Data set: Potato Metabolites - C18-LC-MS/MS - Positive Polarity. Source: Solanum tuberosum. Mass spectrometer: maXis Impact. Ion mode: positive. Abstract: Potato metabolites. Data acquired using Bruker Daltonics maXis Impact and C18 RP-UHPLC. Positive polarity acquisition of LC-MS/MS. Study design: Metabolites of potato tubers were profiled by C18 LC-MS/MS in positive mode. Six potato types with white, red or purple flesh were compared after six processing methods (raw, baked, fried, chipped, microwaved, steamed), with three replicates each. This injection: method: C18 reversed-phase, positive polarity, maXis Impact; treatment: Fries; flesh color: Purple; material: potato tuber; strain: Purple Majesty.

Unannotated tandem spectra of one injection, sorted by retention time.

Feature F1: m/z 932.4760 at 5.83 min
strong (>30%): 932.475 317.065
medium (5-30%): 318.069 479.118 771.209 772.219
weak (<5%): 706.453 707.456 319.073 852.521

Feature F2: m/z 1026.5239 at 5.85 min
strong (>30%): 1026.526
medium (5-30%): 1024.514 213.171 129.053 869.480 317.061 226.154 379.299 169.115
weak (<5%): 257.101

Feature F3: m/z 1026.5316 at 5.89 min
strong (>30%): 1026.524
medium (5-30%): 317.062 869.480 1024.526 99.085 834.624 147.046 834.486 118.088 127.113

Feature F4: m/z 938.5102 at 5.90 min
strong (>30%): 938.509
medium (5-30%): 894.518
weak (<5%): 895.525 317.068 380.328 189.075 318.070 129.053 896.521 129.100

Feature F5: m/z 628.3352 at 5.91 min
strong (>30%): 245.129 173.129 217.133 129.101 344.197 218.147
medium (5-30%): 120.079 247.139 201.121 411.752

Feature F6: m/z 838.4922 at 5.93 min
strong (>30%): 838.494
weak (<5%): 163.055 98.098 830.682 215.144 516.795 480.033 201.123 301.223 391.037

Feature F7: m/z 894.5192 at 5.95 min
strong (>30%): 894.519
weak (<5%): 892.503 317.060 183.089 147.042 145.068 570.241 598.092 273.118 390.285

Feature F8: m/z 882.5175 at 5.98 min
strong (>30%): 882.519
medium (5-30%): 230.112 880.495 157.096 129.103 880.269 147.044 227.097
weak (<5%): 186.124 226.168

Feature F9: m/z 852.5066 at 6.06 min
strong (>30%): 852.506 850.491
weak (<5%): 669.372 201.164 283.202 850.673 627.345 163.040 206.120 413.167

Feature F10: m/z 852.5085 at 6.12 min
strong (>30%): 852.510
medium (5-30%): 850.500 301.106 657.842 227.101 504.301 205.111 390.192 114.050 555.883

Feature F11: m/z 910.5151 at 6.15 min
strong (>30%): 910.512
medium (5-30%): 199.071 230.117 893.114 321.256 366.164 893.491 422.115 431.163 344.203

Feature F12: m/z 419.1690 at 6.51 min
strong (>30%): 119.049
medium (5-30%): 91.054 120.052 137.057 109.064
weak (<5%): 279.098 292.000 265.106 283.115 122.060

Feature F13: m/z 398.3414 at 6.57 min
strong (>30%): 398.342
medium (5-30%): 117.960 395.121 134.958
weak (<5%): 210.084 116.063 134.097 168.007 177.114 128.992

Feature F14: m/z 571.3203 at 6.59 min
strong (>30%): 371.217 202.104 123.119 571.326 324.216
medium (5-30%): 124.123 147.051 372.218 397.231 203.104

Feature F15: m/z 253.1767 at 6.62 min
strong (>30%): 253.176
medium (5-30%): 109.100 211.797 207.112 115.960 146.060 132.065 107.082 174.899 163.111

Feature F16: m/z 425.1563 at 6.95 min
strong (>30%): 425.155
medium (5-30%): 203.052 119.049 120.054 173.091 112.113 305.102 112.988 129.055 120.082

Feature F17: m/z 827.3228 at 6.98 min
strong (>30%): 425.157
medium (5-30%): 426.157 189.091 365.133 244.911 203.055 575.976 120.992 129.102 477.991

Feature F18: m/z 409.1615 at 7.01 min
strong (>30%): 409.160
medium (5-30%): 95.073 105.072 407.392 281.095 194.028 129.073 150.983 145.104 268.997

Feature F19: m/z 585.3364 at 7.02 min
strong (>30%): 371.217 202.106 216.123 585.337 324.218
medium (5-30%): 123.118 372.220 325.217 159.064 331.184

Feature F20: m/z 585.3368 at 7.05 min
strong (>30%): 216.123
medium (5-30%): 585.338 217.127 242.140 123.118 159.066 115.037 371.220 202.108
weak (<5%): 324.213

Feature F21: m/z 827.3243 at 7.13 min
strong (>30%): 425.157
medium (5-30%): 426.157 203.046 120.081 116.069 673.293 725.730 352.225 209.128 578.140

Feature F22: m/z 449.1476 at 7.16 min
strong (>30%): 337.023 393.087
medium (5-30%): 338.025 151.014 394.091 227.045 163.017 175.015 147.115 83.051

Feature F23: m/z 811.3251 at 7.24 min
strong (>30%): 409.161 425.151
medium (5-30%): 426.155 410.166 427.136
weak (<5%): 411.168 326.017 760.680 116.073 412.727

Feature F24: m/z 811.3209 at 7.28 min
strong (>30%): 425.136
medium (5-30%): 426.141 409.162 427.136
weak (<5%): 410.162 428.145 443.141 105.069 410.219 491.753

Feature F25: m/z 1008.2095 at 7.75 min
strong (>30%): 622.028
medium (5-30%): 623.033 409.177 203.058 387.192 365.103 140.137 112.963 331.124 141.066

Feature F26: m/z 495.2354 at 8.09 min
strong (>30%): 495.234
medium (5-30%): 375.170 409.159 377.176 153.050 240.139 320.191 207.138 158.998 294.168

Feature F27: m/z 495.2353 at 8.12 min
strong (>30%): 495.235
medium (5-30%): 409.168 184.070 375.192 107.076 138.043 177.019 251.089 375.162 143.104

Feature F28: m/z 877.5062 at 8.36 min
strong (>30%): 877.501
medium (5-30%): 249.139 105.114 104.109
weak (<5%): 570.240 475.551 635.018 435.741 621.695 162.079

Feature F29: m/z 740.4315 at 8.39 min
strong (>30%): 371.216 372.218 740.433
medium (5-30%): 123.122 202.106 373.240 331.187 170.112 379.147 397.241

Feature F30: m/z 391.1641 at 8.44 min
strong (>30%): 391.164
medium (5-30%): 149.023 95.092 385.240 137.098 143.085 183.967 305.217 123.116 240.007

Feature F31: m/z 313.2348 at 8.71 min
strong (>30%): 313.234
medium (5-30%): 119.086 137.096 185.045 184.151 103.051 149.069 149.976 149.130 170.045

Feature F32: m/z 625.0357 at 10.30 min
strong (>30%): 622.028 623.031
medium (5-30%): 540.007
weak (<5%): 558.014 477.989 541.005 475.992 331.955 455.985 415.972

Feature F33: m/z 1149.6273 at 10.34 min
strong (>30%): 552.500 553.501
medium (5-30%): 1149.624 261.037 598.134 162.074 554.500 534.492 599.133
weak (<5%): 298.276

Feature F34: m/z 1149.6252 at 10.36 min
strong (>30%): 552.496 553.500
medium (5-30%): 261.036 1149.621 598.139 554.510 162.074 262.249
weak (<5%): 280.263 298.278

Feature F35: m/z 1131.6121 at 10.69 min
strong (>30%): 534.489 516.477 162.077 535.491 261.036
medium (5-30%): 1131.617 262.253 517.479 598.136 536.491

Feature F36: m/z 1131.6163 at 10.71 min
strong (>30%): 534.488 516.477 262.253 535.494
medium (5-30%): 261.037 517.481 1131.620 162.076 598.138 263.253

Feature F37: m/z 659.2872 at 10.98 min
strong (>30%): 659.288
medium (5-30%): 639.307 583.249 95.087 149.134 126.059 319.921
weak (<5%): 236.001 258.931 584.247

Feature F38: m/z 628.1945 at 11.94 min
strong (>30%): 355.070 223.062 299.061 285.009 356.073 225.044 281.051
medium (5-30%): 359.030 267.000 357.067

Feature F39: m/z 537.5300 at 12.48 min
strong (>30%): 282.279
medium (5-30%): 283.286 299.305 281.293 300.306 155.036
weak (<5%): 254.245 397.841 282.218 281.185

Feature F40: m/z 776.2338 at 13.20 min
strong (>30%): 355.069 299.063
medium (5-30%): 371.099 356.073 341.011 149.039 223.063 267.001 359.029 301.064

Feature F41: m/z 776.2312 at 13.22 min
strong (>30%): 355.068 371.094
medium (5-30%): 356.072 285.013 359.031 223.063 299.061 341.023 297.086 267.003
